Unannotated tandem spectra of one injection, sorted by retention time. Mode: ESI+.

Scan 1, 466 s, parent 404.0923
109.0639  3, 120.0889  3, 133.9816  4, 146.0907  4, 171.0438  3, 187.1583  4, 196.0556  3, 221.0096  3, 227.1642  3, 268.0330  3, 291.1595  4, 315.1638  4, 325.2672  17, 325.3457  4, 326.2805  4, 329.1762  4, 334.1015  3, 334.7529  3, 337.2664  6, 343.1911  3, 364.2653  3, 375.7762  3, 381.1577  4, 381.7213  4, 397.0836  3, 402.0917  54, 402.2367  3, 404.0902  100

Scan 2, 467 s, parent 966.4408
111.0263  9, 157.1106  9, 161.0968  9, 171.1193  8, 177.0931  10, 183.1290  8, 205.1195  9, 214.1261  8, 241.0787  9, 247.1325  16, 252.1161  11, 314.1330  8, 331.2376  8, 407.1240  8, 422.1701  8, 424.8987  10, 449.0407  8, 471.2810  8, 495.3336  11, 503.1150  9, 583.3083  9, 586.1813  8, 644.8456  8, 904.4324  12, 948.4290  14, 949.4138  12, 963.4086  11, 966.4381  100

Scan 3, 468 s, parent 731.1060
229.0824  7, 229.1185  13, 271.1287  6, 272.1360  54, 273.1436  8, 274.1503  5, 301.2227  5, 334.1428  5, 336.0809  7, 337.0906  5, 338.0966  5, 351.0546  42, 352.0616  10, 353.0529  31, 354.0530  7, 369.0714  8, 371.0614  9, 402.0323  5, 416.0040  17, 417.0161  8, 418.0089  9, 419.0054  5, 427.0768  5, 727.4842  5, 728.1636  8, 729.1005  81, 729.1888  5, 731.0995  100

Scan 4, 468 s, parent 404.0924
93.0690  3, 109.1034  3, 110.9571  4, 129.0431  3, 147.1003  4, 155.0622  3, 159.0598  4, 169.0999  6, 185.1301  4, 186.9514  3, 201.0656  4, 225.1590  3, 248.9881  3, 284.1921  3, 321.2378  4, 325.2682  25, 325.2960  7, 326.2688  3, 335.1390  4, 342.0749  4, 344.1356  4, 349.2566  3, 356.1635  4, 384.3192  4, 384.9944  4, 402.0896  70, 402.1520  4, 404.0889  100

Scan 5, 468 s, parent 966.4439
128.0593  4, 258.1845  4, 268.9591  4, 280.1704  5, 297.1936  4, 307.1182  4, 335.1900  4, 356.9113  5, 402.0283  4, 418.0186  4, 422.1374  4, 422.3255  5, 450.8180  4, 485.2645  5, 556.3223  5, 559.1611  5, 640.3406  4, 667.1410  4, 668.1527  4, 731.0969  7, 866.3392  4, 905.4210  5, 920.4401  5, 935.5051  4, 938.4375  6, 963.3935  5, 964.4933  5, 966.4327  100

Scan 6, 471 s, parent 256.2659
101.9492  50, 102.0939  100, 102.9543  40, 112.0372  56, 119.0856  64, 133.0457  54, 135.1127  37, 137.0931  41, 139.0363  36, 155.0320  33, 160.1433  40, 163.1543  33, 165.1661  44, 166.8764  40, 167.1414  47, 167.9966  50, 177.9469  41, 181.0504  39, 182.1124  32, 188.0878  44, 193.1073  58, 218.1019  34, 223.1299  36, 241.0663  37, 243.1627  45, 245.0874  45, 249.1293  41, 254.2408  39

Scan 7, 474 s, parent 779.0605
175.1097  18, 184.9594  11, 187.1092  10, 211.1086  11, 215.1050  10, 229.0778  19, 241.1466  10, 271.1296  100, 272.1385  21, 273.1437  12, 313.1848  11, 323.1966  12, 337.0844  14, 357.2195  10, 365.1354  11, 369.0602  15, 383.0300  17, 419.0313  10, 438.6512  11, 450.9865  44, 478.2883  11, 514.9368  11, 639.4039  11, 697.1242  41, 699.1228  40, 700.1345  17, 777.0504  34, 779.0569  70

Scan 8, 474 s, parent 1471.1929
117.0572  5, 296.1548  4, 337.0855  5, 466.2266  5, 473.8549  4, 531.2586  4, 609.1932  5, 665.1531  12, 666.1501  5, 667.1547  8, 711.2340  4, 727.3314  4, 745.0834  38, 745.3627  4, 745.8898  4, 746.0865  20, 747.0785  100, 747.4288  4, 748.0865  40, 749.0786  74, 750.0850  21, 750.3206  4, 751.0814  11, 751.1777  4, 753.4803  4, 760.8127  4, 1469.1807  9, 1471.1882  16

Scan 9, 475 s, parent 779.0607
147.0954  9, 165.0945  9, 178.0849  9, 235.1579  9, 239.1174  10, 258.0757  9, 261.1627  11, 271.1317  52, 273.1472  13, 305.1134  12, 314.1964  9, 371.2530  9, 393.1537  9, 412.2920  12, 419.2331  8, 448.9913  14, 450.9833  11, 451.9815  8, 531.7679  9, 697.1304  18, 698.1378  22, 699.1260  27, 700.1299  10, 701.1335  15, 777.0572  40, 777.2390  15, 777.4916  10, 779.0535  100

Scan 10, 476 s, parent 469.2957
126.8947  6, 135.0626  17, 178.1167  6, 213.9875  27, 214.2483  6, 214.9952  7, 215.9842  21, 219.8482  6, 281.1537  7, 311.0715  7, 333.2760  6, 343.1723  6, 343.2217  12, 350.0601  5, 367.2794  7, 379.8143  6, 404.8420  6, 413.1045  6, 429.0467  6, 452.2141  25, 453.2173  11, 454.2116  20, 466.2762  6, 466.3897  6, 466.5313  43, 467.3013  12, 467.5391  17, 469.2919  100

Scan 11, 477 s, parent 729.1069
119.0855  29, 121.0656  34, 162.0503  35, 203.0666  29, 212.1213  31, 229.1571  31, 272.1369  62, 319.9868  32, 344.0319  41, 345.0354  39, 351.0550  100, 352.0699  49, 353.0531  48, 361.1305  36, 365.1733  30, 371.0781  31, 379.9267  29, 397.0277  37, 403.2035  30, 409.1540  32, 418.0037  29, 474.2880  32, 548.2541  32, 560.2952  34, 650.7460  29, 696.3980  30, 727.4055  31, 727.4639  47

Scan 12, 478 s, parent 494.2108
124.9968  7, 130.0872  7, 159.1249  10, 162.0781  8, 179.0848  7, 183.1126  8, 187.0819  8, 213.9832  8, 215.9879  10, 223.1535  8, 288.1306  9, 288.9292  8, 357.1628  8, 367.0810  9, 402.8423  8, 409.2747  8, 416.0949  8, 423.2294  8, 423.6921  8, 435.2688  10, 448.1789  8, 451.3077  10, 458.3702  8, 484.6548  10, 491.1298  8, 491.3371  8, 492.2067  100, 492.2808  8

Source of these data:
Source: Cyanobacteria
Acquired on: maXis
Preparation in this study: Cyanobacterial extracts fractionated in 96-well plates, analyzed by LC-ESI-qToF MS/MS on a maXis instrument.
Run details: method: LC-ESI-qToF MS/MS, maXis
Title: Cyanobacteria
MassIVE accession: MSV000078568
